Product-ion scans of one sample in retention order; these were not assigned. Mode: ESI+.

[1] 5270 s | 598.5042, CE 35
> 33 %: [299.225 / 327.304 / 437.500 / 465.324]
8–33 %: [355.249 / 411.485 / 455.392 / 456.301 / 540.483 / 552.128 / 555.190 / 580.390 / 581.673]
≤ 8 %: [381.372]

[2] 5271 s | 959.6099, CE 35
> 33 %: [480.312]
8–33 %: [339.375 / 634.645 / 678.802 / 801.393 / 828.670 / 867.082 / 916.629]
≤ 8 %: [353.808 / 699.409 / 748.935 / 770.466 / 796.366 / 927.577]

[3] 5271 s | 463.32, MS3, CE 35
> 33 %: [420.076]
8–33 %: [248.279 / 266.266 / 445.385]
≤ 8 %: [154.872 / 420.737]

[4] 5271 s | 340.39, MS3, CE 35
> 33 %: [266.159]
8–33 %: [136.113 / 140.089 / 151.651 / 175.104 / 187.287 / 197.283 / 248.419 / 280.329]
≤ 8 %: [108.933 / 120.955 / 124.044 / 154.229 / 177.313]

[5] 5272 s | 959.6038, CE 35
> 33 %: [266.155 / 411.104 / 480.285 / 586.088]

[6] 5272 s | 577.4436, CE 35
> 33 %: [349.323 / 405.212 / 461.485 / 559.318]
8–33 %: [266.975 / 343.692 / 377.211 / 391.403 / 419.440 / 460.803 / 507.686 / 517.534 / 541.382]
≤ 8 %: [346.278]

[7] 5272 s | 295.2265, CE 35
> 33 %: [277.255]
≤ 8 %: [181.201 / 184.881 / 217.270 / 221.268 / 241.278 / 266.985]

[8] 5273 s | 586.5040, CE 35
> 33 %: [214.214 / 297.078 / 301.246 / 313.303 / 318.223 / 438.308 / 439.281 / 444.729 / 481.474 / 495.063 / 511.544 / 545.341 / 551.229 / 568.326]

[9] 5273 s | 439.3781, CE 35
> 33 %: [155.026 / 211.086 / 283.031 / 379.353 / 383.090 / 397.335]
8–33 %: [182.983 / 372.027]

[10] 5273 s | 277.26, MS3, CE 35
> 33 %: [241.305 / 259.206]
8–33 %: [135.098 / 149.037 / 163.054 / 177.271 / 187.162 / 195.075 / 221.159]
≤ 8 %: [121.025 / 130.938 / 151.093 / 231.317 / 235.253]

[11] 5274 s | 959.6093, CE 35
> 33 %: [328.398 / 480.120]
8–33 %: [480.727 / 836.887 / 898.134 / 940.740]
≤ 8 %: [462.351 / 765.617]

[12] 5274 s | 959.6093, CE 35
> 33 %: [423.861 / 480.435 / 481.180]
8–33 %: [339.337 / 420.512 / 502.527 / 887.112]

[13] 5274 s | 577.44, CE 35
> 33 %: [349.153 / 377.179 / 405.148 / 433.350 / 461.341]
8–33 %: [218.178 / 327.347 / 349.882 / 371.159 / 439.451 / 503.851 / 559.214]
≤ 8 %: [358.933 / 532.638]

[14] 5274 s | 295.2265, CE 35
> 33 %: [277.265]
8–33 %: [259.215]
≤ 8 %: [109.014 / 122.892 / 135.007 / 149.178 / 181.075 / 185.048 / 199.091 / 225.077 / 241.214 / 251.295 / 260.266 / 267.334]

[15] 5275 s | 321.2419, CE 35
> 33 %: [303.342]
8–33 %: [285.251]
≤ 8 %: [152.882 / 156.801 / 171.164 / 179.118 / 187.221 / 193.196 / 207.144 / 208.923 / 215.130 / 235.083 / 247.196 / 261.226]

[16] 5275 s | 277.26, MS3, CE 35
> 33 %: [149.188 / 241.299 / 259.235]
8–33 %: [121.061 / 135.201 / 146.977 / 163.123 / 177.057 / 181.001 / 185.199 / 195.107 / 199.128 / 221.163 / 249.256]

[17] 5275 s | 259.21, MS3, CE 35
> 33 %: [241.268]
8–33 %: [135.040 / 159.339 / 184.947 / 190.489 / 201.030]
≤ 8 %: [121.863 / 143.119 / 149.215]

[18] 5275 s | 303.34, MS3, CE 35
> 33 %: [186.916 / 192.892 / 215.120 / 242.947 / 285.365]
8–33 %: [144.850 / 163.200 / 167.302 / 175.997 / 178.897 / 202.878 / 233.061 / 267.297 / 275.305]

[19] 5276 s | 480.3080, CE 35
> 33 %: [339.425 / 462.202]
≤ 8 %: [265.323 / 419.271]

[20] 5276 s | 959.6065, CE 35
> 33 %: [480.414 / 481.422 / 899.535]
8–33 %: [309.383 / 381.426 / 419.213 / 462.290 / 567.777 / 645.686 / 682.574 / 786.813 / 942.925]
≤ 8 %: [504.564]

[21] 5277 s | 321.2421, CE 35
> 33 %: [303.267]
8–33 %: [265.158 / 267.254 / 285.315]
≤ 8 %: [137.059 / 156.957 / 163.148 / 179.163 / 193.057 / 202.975 / 211.175 / 256.858 / 279.068 / 304.323]

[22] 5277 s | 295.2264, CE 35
> 33 %: [277.190]
8–33 %: [259.300]
≤ 8 %: [149.145 / 150.898 / 158.974 / 169.097 / 181.180 / 198.913]

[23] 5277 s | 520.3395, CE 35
> 33 %: [502.440]
8–33 %: [184.110 / 264.232]
≤ 8 %: [236.204 / 252.292 / 327.371 / 389.065 / 490.509 / 504.225]

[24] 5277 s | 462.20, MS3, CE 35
> 33 %: [419.054]
8–33 %: [154.898 / 265.366 / 308.404]
≤ 8 %: [203.280 / 247.118 / 279.080 / 307.326 / 339.478 / 363.333 / 364.346 / 401.007 / 444.292]

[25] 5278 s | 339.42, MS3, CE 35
> 33 %: [121.117 / 135.125 / 247.168 / 265.273]
8–33 %: [106.935 / 109.050 / 123.108 / 149.035 / 163.016 / 167.174 / 177.157 / 191.200 / 303.490 / 321.523]

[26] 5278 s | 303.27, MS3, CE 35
> 33 %: [285.218]
8–33 %: [103.165 / 137.347 / 147.075 / 175.298 / 187.070 / 188.890 / 201.100 / 241.075 / 247.184 / 257.249 / 261.211 / 267.331]
≤ 8 %: [150.586]

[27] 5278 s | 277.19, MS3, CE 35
> 33 %: [195.246 / 241.300 / 259.191]
8–33 %: [121.037 / 133.051 / 149.095 / 159.208 / 175.090 / 186.990 / 193.362 / 203.609 / 205.261 / 221.445 / 231.188]

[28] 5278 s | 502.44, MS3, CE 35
> 33 %: [443.304]
8–33 %: [256.387 / 264.423]
≤ 8 %: [163.070 / 213.897 / 236.505 / 263.342 / 285.200 / 307.897 / 490.050]

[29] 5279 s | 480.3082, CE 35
> 33 %: [339.321 / 462.260]
≤ 8 %: [419.246]

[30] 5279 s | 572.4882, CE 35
> 33 %: [327.333 / 439.460]
8–33 %: [299.243 / 355.389 / 383.383 / 411.411]
≤ 8 %: [387.385 / 406.193 / 467.736 / 534.269 / 555.076]

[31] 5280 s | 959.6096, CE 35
> 33 %: [480.353 / 480.970 / 481.672]
8–33 %: [462.398 / 463.313 / 550.575 / 716.400 / 819.745 / 898.922]

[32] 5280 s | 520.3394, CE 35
> 33 %: [502.517]
8–33 %: [184.133]
≤ 8 %: [214.848 / 477.269 / 490.369 / 504.775]

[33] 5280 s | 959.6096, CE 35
> 33 %: [480.535 / 481.216 / 482.355 / 621.651 / 774.900]
8–33 %: [439.304 / 448.664]

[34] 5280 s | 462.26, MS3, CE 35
> 33 %: [419.166]
8–33 %: [265.399 / 308.459]
≤ 8 %: [154.877 / 306.939 / 321.364 / 363.352 / 433.056]

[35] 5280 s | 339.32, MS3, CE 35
> 33 %: [135.067 / 149.042 / 247.335 / 265.223]
8–33 %: [109.161 / 120.984 / 123.140 / 125.052 / 130.817 / 137.070 / 193.332 / 209.091 / 261.182 / 263.333]

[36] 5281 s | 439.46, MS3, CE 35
> 33 %: [155.068 / 211.124 / 251.947 / 257.139]
8–33 %: [239.343]

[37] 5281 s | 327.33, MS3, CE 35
> 33 %: [154.999]
8–33 %: [94.939 / 98.969 / 137.260]
≤ 8 %: [126.677]

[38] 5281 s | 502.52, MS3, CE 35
> 33 %: [443.412]
8–33 %: [180.915 / 264.274 / 307.163]
≤ 8 %: [166.204 / 172.692 / 181.525 / 199.306 / 319.291 / 358.486 / 422.041 / 438.607]

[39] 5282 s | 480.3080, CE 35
> 33 %: [339.357 / 462.263]
≤ 8 %: [419.333]

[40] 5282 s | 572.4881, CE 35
> 33 %: [327.317 / 383.397 / 439.466]
8–33 %: [299.296 / 355.230 / 411.429]
≤ 8 %: [387.412 / 437.427 / 473.068 / 513.795 / 534.338 / 554.215 / 555.235]

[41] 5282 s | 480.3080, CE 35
> 33 %: [464.353]
8–33 %: [184.092 / 340.298 / 463.366]
≤ 8 %: [339.403 / 420.216 / 421.231]

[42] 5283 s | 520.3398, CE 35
> 33 %: [502.458]
8–33 %: [184.066]
≤ 8 %: [370.799 / 470.552 / 489.269]

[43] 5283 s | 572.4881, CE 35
> 33 %: [299.310 / 327.213 / 439.431 / 440.500]
8–33 %: [355.424 / 356.405 / 383.426 / 411.435 / 412.442]
≤ 8 %: [325.310 / 395.419 / 520.406 / 526.908 / 556.373]

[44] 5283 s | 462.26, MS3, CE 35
> 33 %: [419.173]
8–33 %: [265.236 / 308.413]
≤ 8 %: [211.227 / 247.327 / 261.336 / 279.289 / 320.952 / 335.000 / 348.989 / 401.153 / 419.829 / 433.119 / 444.456]

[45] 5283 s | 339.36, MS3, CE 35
> 33 %: [135.115 / 149.123 / 247.237 / 265.363]
8–33 %: [106.813 / 110.966 / 120.967 / 123.032 / 151.169 / 163.249 / 177.006 / 195.295 / 263.244 / 321.559]

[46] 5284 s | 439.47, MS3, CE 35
> 33 %: [155.138]
8–33 %: [165.171 / 182.955 / 210.831]
≤ 8 %: [376.967]

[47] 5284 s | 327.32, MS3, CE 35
> 33 %: [98.888 / 154.920]
8–33 %: [94.999 / 168.975]
≤ 8 %: [110.836]

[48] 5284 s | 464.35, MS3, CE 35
> 33 %: [405.293]
8–33 %: [420.444 / 421.299]
≤ 8 %: [156.994 / 196.089 / 249.528 / 266.459 / 267.345 / 309.120 / 309.815 / 350.268 / 446.112]

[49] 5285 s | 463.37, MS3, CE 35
> 33 %: [309.259 / 405.276 / 419.982 / 445.525]
8–33 %: [154.939 / 162.957 / 309.884 / 420.617]
≤ 8 %: [139.308 / 225.200 / 265.253 / 266.386 / 307.063 / 365.859]

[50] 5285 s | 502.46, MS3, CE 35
> 33 %: [443.301]
8–33 %: [264.251]
≤ 8 %: [207.173 / 244.974 / 263.420 / 280.323 / 289.463 / 485.430]

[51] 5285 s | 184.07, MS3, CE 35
> 33 %: [86.042 / 124.999]

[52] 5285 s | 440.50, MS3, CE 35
> 33 %: [119.576 / 183.070 / 342.705]
8–33 %: [156.133 / 203.468]

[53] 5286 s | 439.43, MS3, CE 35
> 33 %: [150.768 / 155.012 / 211.187 / 239.096]

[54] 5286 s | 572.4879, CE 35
> 33 %: [327.318 / 439.453]
8–33 %: [299.284 / 355.316 / 383.427 / 411.455]
≤ 8 %: [387.298 / 421.447 / 467.165 / 555.527]

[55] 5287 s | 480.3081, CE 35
> 33 %: [463.185 / 464.400]
8–33 %: [184.101 / 340.372]
≤ 8 %: [420.121 / 421.313]

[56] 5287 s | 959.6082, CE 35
> 33 %: [480.802 / 481.433]
8–33 %: [309.351 / 463.208 / 463.940 / 482.285 / 893.704 / 944.649]

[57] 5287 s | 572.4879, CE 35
> 33 %: [327.264 / 328.321 / 439.343 / 440.510]
8–33 %: [299.178 / 355.214 / 356.344 / 383.374 / 384.336 / 411.428]
≤ 8 %: [459.307 / 534.465 / 536.981 / 555.298]

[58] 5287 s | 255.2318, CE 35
> 33 %: [237.187]
8–33 %: [170.948 / 185.041]
≤ 8 %: [135.088 / 138.951 / 156.957 / 162.945 / 177.145 / 190.970 / 199.095 / 210.065 / 213.190 / 217.077 / 227.149]

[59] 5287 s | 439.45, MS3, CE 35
> 33 %: [138.125 / 154.831 / 183.196 / 211.056]

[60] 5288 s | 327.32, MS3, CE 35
> 33 %: [155.049]
8–33 %: [95.090 / 98.822 / 137.089]

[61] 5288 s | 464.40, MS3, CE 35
> 33 %: [405.343 / 421.251]
8–33 %: [269.400]
≤ 8 %: [163.082 / 181.029 / 240.016 / 251.642 / 267.315 / 281.613 / 293.538 / 310.460 / 341.358 / 351.380 / 420.447]

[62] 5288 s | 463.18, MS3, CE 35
> 33 %: [266.247 / 420.079]
8–33 %: [265.153 / 350.376 / 419.143 / 445.306]
≤ 8 %: [309.480 / 340.530 / 420.757]

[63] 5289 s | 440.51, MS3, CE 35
> 33 %: [221.213 / 239.177]

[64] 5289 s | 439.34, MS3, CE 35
> 33 %: [154.838 / 210.958 / 397.246]

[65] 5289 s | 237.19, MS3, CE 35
> 33 %: [219.237]
8–33 %: [163.158]
≤ 8 %: [80.958 / 83.040 / 108.897 / 111.166 / 134.849 / 136.844 / 149.077 / 161.183 / 177.006 / 179.398 / 191.141 / 220.151]

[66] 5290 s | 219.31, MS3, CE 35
> 33 %: [95.067 / 134.962 / 149.083 / 163.133 / 177.207]
8–33 %: [123.211]

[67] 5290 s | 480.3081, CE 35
> 33 %: [339.372 / 462.258 / 463.339]
8–33 %: [419.249]
≤ 8 %: [309.271 / 420.362]

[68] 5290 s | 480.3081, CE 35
> 33 %: [464.342]
8–33 %: [183.957 / 340.414 / 341.389 / 462.711 / 463.502]
≤ 8 %: [405.292 / 420.429 / 421.382]

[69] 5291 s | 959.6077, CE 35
> 33 %: [480.500 / 481.436 / 757.498]
8–33 %: [463.210 / 482.357 / 685.650 / 890.641 / 940.745]
≤ 8 %: [419.209 / 464.454 / 529.946]

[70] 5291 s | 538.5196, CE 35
> 33 %: [520.441]
≤ 8 %: [310.874 / 341.166 / 355.194 / 447.222 / 452.862 / 477.347 / 502.318]

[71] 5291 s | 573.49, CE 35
> 33 %: [327.226 / 439.471 / 440.490]
8–33 %: [299.222 / 328.302 / 355.387 / 383.427 / 384.438 / 411.374 / 412.438]
≤ 8 %: [215.967 / 300.342 / 537.540 / 555.291]

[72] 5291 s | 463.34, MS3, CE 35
> 33 %: [419.574 / 420.319]
8–33 %: [265.329 / 266.325 / 309.292 / 445.485]
≤ 8 %: [154.955 / 247.384 / 248.297 / 308.489 / 335.294 / 340.392]

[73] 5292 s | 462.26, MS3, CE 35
> 33 %: [419.124]
8–33 %: [265.231 / 308.451 / 339.599 / 444.311]
≤ 8 %: [247.374 / 279.597 / 291.243 / 309.560 / 321.211 / 374.817 / 401.267]

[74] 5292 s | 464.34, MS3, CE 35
> 33 %: [405.219 / 421.168]
8–33 %: [266.068]
≤ 8 %: [157.156 / 163.098 / 247.161 / 265.243 / 267.460 / 269.324 / 281.223 / 293.937 / 310.738 / 419.846 / 446.502]

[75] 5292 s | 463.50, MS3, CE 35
> 33 %: [405.350]
8–33 %: [335.740]
≤ 8 %: [269.338 / 387.107 / 420.240]

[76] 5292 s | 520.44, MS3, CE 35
> 33 %: [264.415]
8–33 %: [502.557]
≤ 8 %: [236.032 / 250.268 / 256.396 / 282.416 / 402.403 / 490.872]

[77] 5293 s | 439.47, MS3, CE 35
> 33 %: [183.057 / 211.118 / 212.323 / 267.280]
8–33 %: [239.406 / 359.787 / 425.364]

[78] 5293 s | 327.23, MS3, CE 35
> 33 %: [90.833 / 137.256 / 154.985 / 199.264]

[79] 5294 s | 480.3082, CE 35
> 33 %: [339.406 / 462.256 / 463.294]
≤ 8 %: [308.725 / 419.195 / 420.246]

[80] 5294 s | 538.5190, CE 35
> 33 %: [520.566]
≤ 8 %: [450.487 / 477.299 / 502.403 / 519.255]

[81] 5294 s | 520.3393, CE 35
> 33 %: [502.432 / 503.497]
8–33 %: [184.109]
≤ 8 %: [185.151 / 236.238 / 256.307 / 377.992 / 461.081 / 480.133]

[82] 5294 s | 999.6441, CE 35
> 33 %: [877.520 / 938.187]

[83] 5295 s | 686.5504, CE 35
> 33 %: [381.412 / 388.398 / 397.942 / 399.373 / 426.253 / 488.736 / 492.460 / 531.411 / 560.453 / 637.779]
8–33 %: [314.331 / 364.937 / 409.312 / 655.427]

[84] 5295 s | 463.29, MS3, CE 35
> 33 %: [420.275]
8–33 %: [265.097 / 266.283 / 309.010 / 309.731 / 419.023 / 445.238]
≤ 8 %: [248.319 / 322.165 / 335.260 / 340.430 / 363.186 / 365.699 / 433.765]

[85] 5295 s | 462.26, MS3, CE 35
> 33 %: [419.287]
8–33 %: [308.451]
≤ 8 %: [148.989 / 154.990 / 246.920 / 265.331 / 279.282 / 306.750 / 338.530 / 364.401 / 404.551 / 433.182 / 443.636 / 444.439]

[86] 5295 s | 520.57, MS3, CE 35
> 33 %: [264.367 / 502.396]
≤ 8 %: [236.250 / 256.170 / 282.384 / 462.898 / 476.362 / 490.658]

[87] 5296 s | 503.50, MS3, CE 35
> 33 %: [444.278]
8–33 %: [443.355]
≤ 8 %: [163.154 / 184.207 / 246.105 / 264.245 / 274.440 / 280.798 / 290.265 / 306.521 / 307.223 / 319.358 / 485.120]

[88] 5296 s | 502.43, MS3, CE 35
> 33 %: [443.332]
8–33 %: [264.410 / 444.298]
≤ 8 %: [231.438 / 263.044 / 308.518]

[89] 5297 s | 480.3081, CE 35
> 33 %: [339.355 / 340.364 / 462.313 / 463.270]
≤ 8 %: [419.137 / 420.223]

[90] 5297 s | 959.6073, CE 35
> 33 %: [480.371]
8–33 %: [462.192]
≤ 8 %: [419.467 / 745.390 / 870.602 / 898.509 / 941.289]

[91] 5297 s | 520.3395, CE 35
> 33 %: [502.448 / 503.547]
8–33 %: [184.037]
≤ 8 %: [185.154 / 236.234 / 240.304 / 460.759 / 490.222]

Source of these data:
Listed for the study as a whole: food metagenome, blank sample
Mass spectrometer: LTQ-FT (Thermo Fisher Scientific)
Run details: food: Cheese (Parmesan); organism: food metagenome
Study: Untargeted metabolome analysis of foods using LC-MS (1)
